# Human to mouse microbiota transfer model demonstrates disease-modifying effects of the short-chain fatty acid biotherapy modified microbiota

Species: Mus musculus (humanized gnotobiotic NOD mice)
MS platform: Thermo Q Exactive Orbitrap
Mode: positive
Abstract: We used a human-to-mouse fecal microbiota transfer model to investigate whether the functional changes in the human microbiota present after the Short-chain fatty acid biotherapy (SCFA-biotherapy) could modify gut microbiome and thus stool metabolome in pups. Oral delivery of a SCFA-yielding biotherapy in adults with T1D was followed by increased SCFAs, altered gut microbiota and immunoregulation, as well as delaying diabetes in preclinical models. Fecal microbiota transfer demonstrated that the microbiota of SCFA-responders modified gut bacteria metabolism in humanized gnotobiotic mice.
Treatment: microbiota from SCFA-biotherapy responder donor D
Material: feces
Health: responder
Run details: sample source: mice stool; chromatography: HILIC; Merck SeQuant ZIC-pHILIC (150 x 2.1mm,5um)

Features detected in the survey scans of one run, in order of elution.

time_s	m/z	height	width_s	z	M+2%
933	458.2267	1.2e6	10	-	-
933	254.0696	1.1e6	25	-	-
933	471.2462	1.1e6	6	-	-
934	220.0822	3.3e6	17	-	-
934	274.0922	1.8e6	21	-	-
934	434.2210	1.7e6	15	-	-
934	233.1137	1.1e6	13	-	-
935	205.1188	4.0e6	18	1	-
935	422.1065	2.3e6	21	1	-
935	281.1506	2.1e6	15	-	-
935	277.1227	1.7e6	24	-	-
935	359.1429	1.3e6	14	-	-
936	272.1601	4.0e6	18	-	-
936	319.1493	3.3e6	20	-	-
936	406.2191	2.1e6	28	-	-
936	333.1779	1.3e6	17	-	-
937	287.1360	3.2e6	19	-	-
937	452.2151	1.7e6	15	-	-
937	291.1678	1.6e6	21	-	-
937	340.1873	1.1e6	37	-	-
937	367.1713	1.1e6	15	-	-
938	241.1188	1.6e6	16	-	-
938	285.1447	1.6e6	15	-	-
938	295.1655	1.5e6	16	-	-
939	275.1603	5.5e6	25	-	-
939	184.0281	2.4e6	13	-	-
939	191.0668	1.7e6	19	-	-
939	195.0295	1.7e6	15	-	-
939	435.2356	1.5e6	21	-	-
940	238.0927	5.4e6	24	1	-
940	375.1176	2.2e6	17	-	-
940	304.1509	1.5e6	15	-	-
941	231.0981	3.5e6	14	-	-
941	288.1196	3.1e6	15	-	-
941	310.1502	1.7e6	28	-	-
941	445.1937	1.4e6	31	-	-
941	378.2137	1.1e6	22	-	-
942	218.1220	3.2e6	22	2	-
942	246.1091	1.3e6	14	-	-
942	348.0707	1.2e6	15	-	-
943	150.0765	2.7e6	16	-	-
943	264.6193	1.8e6	18	-	-
943	408.1659	1.3e6	18	-	-
943	202.0482	1.3e6	20	-	-
944	222.0298	1.5e6	26	-	-
944	361.1812	1.5e6	14	1	41
944	290.0881	1.2e6	24	-	-
944	406.1459	1.1e6	15	-	-
944	421.1462	1.1e6	31	-	-
945	382.1589	1.2e6	12	-	-
945	342.1666	4.3e6	18	1	-
945	206.1030	1.5e6	16	-	-
946	296.0982	4.5e6	17	-	-
946	206.0665	1.6e6	16	-	-
946	278.0875	1.4e6	16	-	-
947	243.1082	1.7e6	16	-	-
947	258.1084	1.2e6	17	-	-
948	479.2513	1.1e6	16	-	-
949	232.0820	1.3e6	19	-	-
949	242.1252	1.2e6	16	-	-
950	281.0638	1.6e6	15	-	-
951	317.1458	2.7e6	20	-	-
951	113.0711	1.9e6	15	-	-
951	376.1464	1.1e6	18	-	-
952	444.2212	3.4e6	13	-	-
952	367.1141	2.5e6	16	1	-
952	235.0929	1.7e6	26	-	-
952	354.1661	1.1e6	16	-	-
953	198.0855	2.4e6	14	-	-
953	269.1863	1.2e6	55	-	-
953	288.0813	1.2e6	17	-	-
953	209.1404	1.1e6	16	-	-
954	323.1455	3.9e6	33	-	-
954	311.1608	3.3e6	16	-	-
954	222.6143	2.8e6	16	-	-
954	370.1730	2.1e6	16	-	-
954	339.1547	1.7e6	13	-	-
954	120.0658	1.3e6	16	-	-
954	132.1022	1.1e6	18	-	-
955	296.1612	1.4e6	15	-	-
956	233.1247	2.1e6	15	-	-
956	452.1764	1.6e6	19	-	-
956	127.0687	2.9e6	14	-	-
956	303.1176	2.8e6	14	-	-
956	324.1923	2.4e6	15	-	-
956	298.1039	2.0e6	33	-	-
956	330.1185	1.9e6	16	-	-
956	337.1982	1.6e6	21	-	-
956	614.3010	1.2e6	33	-	-
957	273.1197	3.5e6	16	-	-
957	392.1308	1.4e6	19	-	-
957	295.1502	1.2e6	15	-	-
957	429.2457	1.1e6	13	-	-
958	261.1197	1.9e6	19	-	-
958	247.1602	1.2e6	19	-	-
958	287.1236	1.1e6	8	-	-
958	380.2029	1.1e6	21	-	-
959	332.1569	4.6e6	16	-	-
959	230.1626	1.7e6	23	-	-
959	261.1565	1.4e6	15	-	-
960	230.1494	2.1e6	6	-	-
960	267.1343	1.6e6	11	-	-
960	230.2309	1.5e6	6	-	-
960	509.2619	1.4e6	12	-	-
961	118.0613	3.2e6	14	-	-
961	413.2400	1.5e6	15	-	-
962	360.1502	4.7e6	56	-	-
962	316.1594	4.5e6	27	-	-
962	310.1767	2.9e6	17	1	-
962	472.2081	2.5e6	36	1	-
962	398.1920	2.4e6	16	-	-
962	294.1304	2.3e6	25	-	-
962	272.1727	1.6e6	30	-	-
963	307.0960	2.3e6	13	-	-
963	305.1096	1.2e6	14	-	-
963	339.1070	1.1e6	30	-	-
964	381.0799	4.1e6	41	1	-
964	464.1995	2.8e6	17	1	-
964	276.1670	1.5e6	19	-	-
964	428.2478	1.2e6	23	-	-
965	192.0330	1.3e6	18	-	-
966	233.1500	3.9e6	14	-	-
966	375.1764	3.6e6	16	-	-
966	319.1618	3.0e6	18	-	-
966	364.1710	2.3e6	17	2	-
966	232.1932	2.2e6	24	-	-
966	271.1285	1.5e6	14	-	-
966	260.1357	1.3e6	17	-	-
966	486.1825	1.1e6	29	-	-
967	286.1765	1.5e6	14	-	-
967	251.1135	1.3e6	27	-	-
967	352.2162	1.2e6	24	-	-
967	427.2447	5.0e6	21	-	-
967	289.1148	3.4e6	18	-	-
967	244.1660	2.5e6	54	-	-
967	270.1004	1.6e6	13	-	-
967	234.0436	1.4e6	16	-	-
968	389.1330	1.4e6	25	-	-
968	283.1408	1.3e6	16	-	-
968	376.1833	1.3e6	58	-	-
969	353.2069	1.8e6	15	-	-
969	171.1497	1.5e6	27	-	-
969	230.2057	1.3e6	20	-	-
970	351.1767	3.7e6	45	-	-
970	94.9297	3.5e6	16	-	-
970	270.1453	1.7e6	24	-	-
970	417.1865	1.6e6	20	-	-
970	291.1543	1.5e6	17	-	-
971	326.0496	3.5e6	107	-	-
971	257.1502	2.1e6	20	-	-
971	260.1193	1.8e6	29	-	-
971	302.1718	1.7e6	14	-	-
971	269.1364	1.4e6	15	-	-
971	361.1590	1.2e6	17	-	-
972	261.1447	2.3e6	14	-	-
972	295.1658	1.5e6	15	-	-
973	98.0602	4.5e6	15	1	-
973	329.1722	3.9e6	16	-	-
974	172.0376	1.4e6	13	-	-
975	338.1834	4.1e6	15	1	-
975	345.1063	2.1e6	24	-	-
975	291.1316	1.1e6	19	-	-
976	233.1137	1.2e6	13	-	-
978	372.1173	1.9e6	18	-	-
978	405.2375	1.7e6	13	-	-
978	343.1608	1.5e6	17	-	-
978	192.1389	1.4e6	73	-	-
978	197.0985	1.2e6	17	-	-
978	170.0123	1.2e6	10	-	-
978	94.9297	4.8e6	8	-	-
978	404.2148	3.2e6	29	-	-
978	239.1506	1.3e6	39	-	-
981	271.1408	4.7e6	18	2	-
981	325.1610	3.1e6	23	1	-
981	285.1566	2.3e6	19	1	-
981	296.1345	1.1e6	52	-	-
982	264.0720	2.8e6	15	-	-
982	172.0722	1.5e6	17	-	-
982	308.0982	1.3e6	17	-	-
982	448.2047	1.3e6	44	-	-
983	363.1173	1.2e6	23	-	-
984	327.1068	3.3e6	17	1	-
984	302.0278	1.3e6	17	-	-
984	205.1191	1.3e6	13	-	-
985	267.1350	2.1e6	14	-	-
986	262.1517	1.2e6	17	-	-
987	261.0489	1.9e6	17	-	-
987	317.1462	1.8e6	18	-	-
988	303.1795	1.4e6	17	-	-
989	168.0296	1.4e6	19	-	-
989	300.0961	2.8e6	15	-	-
990	378.1875	1.5e6	17	1	-
990	278.0876	1.4e6	25	-	-
990	466.2151	1.1e6	31	1	-
991	329.0983	2.8e6	14	1	-
991	258.1454	2.3e6	17	1	-
992	531.2689	2.5e6	27	1	-
993	148.0972	5.5e6	51	1	-
993	205.0826	2.2e6	16	-	-
993	301.1166	2.1e6	24	-	-
